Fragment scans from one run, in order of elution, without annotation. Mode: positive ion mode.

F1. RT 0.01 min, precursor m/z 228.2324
60.0484	7.5
113.9647	7.3
118.9454	9.9
131.9749	12.5
135.9447	5.4
203.0079	5.4
228.2335	100.0

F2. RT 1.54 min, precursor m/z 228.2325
60.0476	6.9
113.9644	13.3
118.9409	5.0
131.9760	5.6
135.9472	4.9
136.9521	5.7
163.9403	7.1
164.9843	5.0
181.9489	5.0
228.2338	100.0

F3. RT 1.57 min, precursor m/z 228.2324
113.9643	10.2
116.9696	4.9
118.9442	6.9
131.0888	6.9
131.9765	9.6
135.9450	5.9
136.9526	5.3
153.9569	5.5
228.2336	100.0

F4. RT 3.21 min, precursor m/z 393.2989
149.0242	79.1
150.0346	13.4
325.1462	13.0
327.1650	51.9
328.1727	11.4
329.1738	25.2
347.1879	58.0
365.1986	12.4
366.2042	10.2
393.2972	100.0

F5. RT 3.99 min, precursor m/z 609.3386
133.0851	3.6
347.1885	3.7
393.2964	4.2
607.3235	3.8
609.3419	100.0

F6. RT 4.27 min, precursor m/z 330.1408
149.0613	100.0
226.8923	80.9

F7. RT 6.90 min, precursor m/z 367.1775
178.9647	10.2
196.9770	14.9
198.9563	9.5
198.9923	19.6
200.9676	16.2
214.9848	100.0
215.9881	8.9
216.9715	10.1
218.9800	14.2
230.9821	19.2
232.9966	64.2
233.9954	11.1
234.9765	21.5
248.9937	25.2

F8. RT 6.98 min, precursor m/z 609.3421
102.0701	4.9
133.0917	6.7
347.1927	3.1
607.3388	4.9
609.3394	100.0

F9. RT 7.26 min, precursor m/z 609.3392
146.0960	2.1
177.1219	2.1
607.3253	6.0
609.3399	100.0

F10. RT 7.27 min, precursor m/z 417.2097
149.0231	45.9
155.1430	6.3
164.9879	8.2
179.0007	5.9
185.1529	14.4
215.0541	8.1
245.0663	5.9
327.1780	100.0
328.1779	20.4
357.1907	31.5
387.1990	61.9
389.2072	5.5
417.2071	57.5

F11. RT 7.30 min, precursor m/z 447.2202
164.9827	11.2
185.0403	7.3
185.1564	5.5
215.0582	8.0
245.0586	6.6
327.1782	100.0
328.1807	21.7
357.1870	22.3
358.1931	6.8
387.1956	38.9
388.2023	6.0
417.2098	52.0
418.2150	19.3
447.2201	91.7

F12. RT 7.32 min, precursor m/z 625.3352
393.9713	2.5
415.9741	2.4
475.9941	2.8
477.9899	5.1
540.0070	11.1
541.0091	2.2
558.0178	4.2
622.0290	100.0
623.0313	27.8

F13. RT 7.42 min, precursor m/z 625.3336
393.9706	2.3
413.9794	2.0
455.9891	2.3
475.9943	2.6
477.9872	5.0
540.0049	11.5
558.0185	4.3
622.0286	100.0
623.0316	27.5
625.3344	5.6

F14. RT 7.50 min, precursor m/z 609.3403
133.0847	2.3
178.1343	1.9
607.3273	3.9
609.3387	100.0

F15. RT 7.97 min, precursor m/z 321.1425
116.9624	14.9
134.9744	14.9
135.0817	6.4
161.0960	33.3
163.0761	60.4
164.0793	8.6
176.9849	7.1
177.1279	100.0
178.1281	15.1
179.0013	49.3
203.0023	6.5
205.0163	70.9
206.0194	10.1
223.0267	14.1

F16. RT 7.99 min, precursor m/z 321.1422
116.9627	13.7
121.0650	11.2
134.9738	16.7
160.9915	9.2
161.0970	33.0
163.0768	69.4
164.0815	10.3
176.9866	9.3
177.1278	100.0
179.0014	47.6
205.0160	83.3
206.0195	16.2
223.0275	15.4
244.8597	11.9

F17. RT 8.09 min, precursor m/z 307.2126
121.0137	13.3
123.0135	4.0
137.0096	33.3
138.0078	3.6
139.0251	6.9
153.0029	26.6
154.0040	8.8
155.0186	34.5
156.0195	6.2
171.0144	100.0
172.0161	12.9
173.0110	5.9
223.1159	6.5
239.1121	4.7

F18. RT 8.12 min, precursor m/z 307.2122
121.0138	18.2
137.0080	34.1
139.0096	3.6
139.0261	5.5
153.0030	34.2
155.0182	31.8
156.0180	3.8
156.9984	3.9
164.9817	3.5
171.0143	100.0
172.0152	14.6
173.0173	7.4
223.1171	5.0
239.1172	5.5

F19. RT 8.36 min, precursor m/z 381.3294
111.0381	2.8
113.0174	2.6
127.0310	3.8
129.0487	27.0
130.0454	3.1
131.0261	4.4
145.0432	17.5
164.9848	3.3
347.2816	3.2
348.2920	2.8
363.3196	13.0
364.3232	5.9
365.2976	6.2
381.3286	100.0

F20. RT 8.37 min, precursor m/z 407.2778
109.1021	2.6
134.9761	3.5
146.9729	2.5
164.9857	11.6
281.1689	3.3
295.1533	7.9
393.9726	2.4
407.2769	100.0

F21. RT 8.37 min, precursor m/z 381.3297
111.0383	1.8
113.0150	2.8
127.0316	1.4
129.0482	25.6
130.0484	1.7
131.0286	2.9
145.0431	17.5
345.2748	2.4
347.2893	4.1
363.3185	12.6
364.3222	3.4
365.3002	6.1
366.3009	1.2
381.3295	100.0

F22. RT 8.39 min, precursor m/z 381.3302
111.0383	4.4
113.0175	2.8
127.0326	3.6
129.0483	31.6
130.0508	3.4
131.0278	3.3
145.0434	21.4
146.0445	2.0
345.2689	1.1
347.2887	4.5
363.3196	15.8
364.3221	4.5
365.3000	6.2
381.3301	100.0

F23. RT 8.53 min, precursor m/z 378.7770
111.0385	16.3
113.0198	7.3
129.0479	100.0
130.0478	11.5
131.0263	16.7
145.0424	66.6
311.1318	7.4
313.1456	11.7
314.1536	7.1
333.1738	9.7
347.2842	17.2
363.3185	39.3
364.3223	15.2
365.2982	22.3

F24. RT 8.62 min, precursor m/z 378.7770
129.0490	100.0
131.0288	14.1
145.0439	36.8
166.9444	13.6
347.2841	26.9
361.3181	12.6
363.3136	43.8

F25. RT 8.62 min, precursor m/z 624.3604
477.9893	3.3
540.0054	10.5
558.0170	3.1
622.0289	100.0

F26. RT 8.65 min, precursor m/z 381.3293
111.0393	4.3
129.0264	4.1
129.0482	32.7
131.0289	5.5
145.0429	17.7
164.9844	5.0
184.9547	3.8
345.2735	4.3
347.2870	4.0
363.3163	10.0
364.3247	8.5
381.3311	100.0

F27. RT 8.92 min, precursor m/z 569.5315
99.0674	2.2
117.0712	2.3
131.0894	4.0
164.9855	1.9
313.2881	3.7
314.3030	1.7
317.2515	5.0
318.2531	3.1
331.3062	7.3
567.5173	1.6
569.5323	100.0

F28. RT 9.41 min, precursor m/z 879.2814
172.1156	8.4
286.0354	2.5
471.1057	100.0
472.1082	23.5
473.1033	56.7
474.1057	10.7
475.0999	5.2

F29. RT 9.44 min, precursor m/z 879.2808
116.0535	2.3
172.1160	11.4
286.0362	3.2
471.1054	100.0
472.1083	24.5
473.1032	57.0
474.1065	11.3
475.1002	5.0

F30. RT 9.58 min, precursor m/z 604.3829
121.0665	5.9
163.0751	27.7
177.1288	99.3
178.1299	10.2
197.0143	9.3
207.1016	54.9
213.0087	7.6
217.1238	14.6
219.1390	23.1
229.0015	8.3
263.1642	100.0
264.1683	18.3
601.4808	12.0
602.4830	7.4

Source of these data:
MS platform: maXis
Run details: method: C18 RP-UHPLC, positive mode, maXis Impact; run type: blank
Project: GFOP - Food - Plate8 normalLQ
Keywords: Global FoodOmics, GFOP, food, beverage, liquid, metabolome
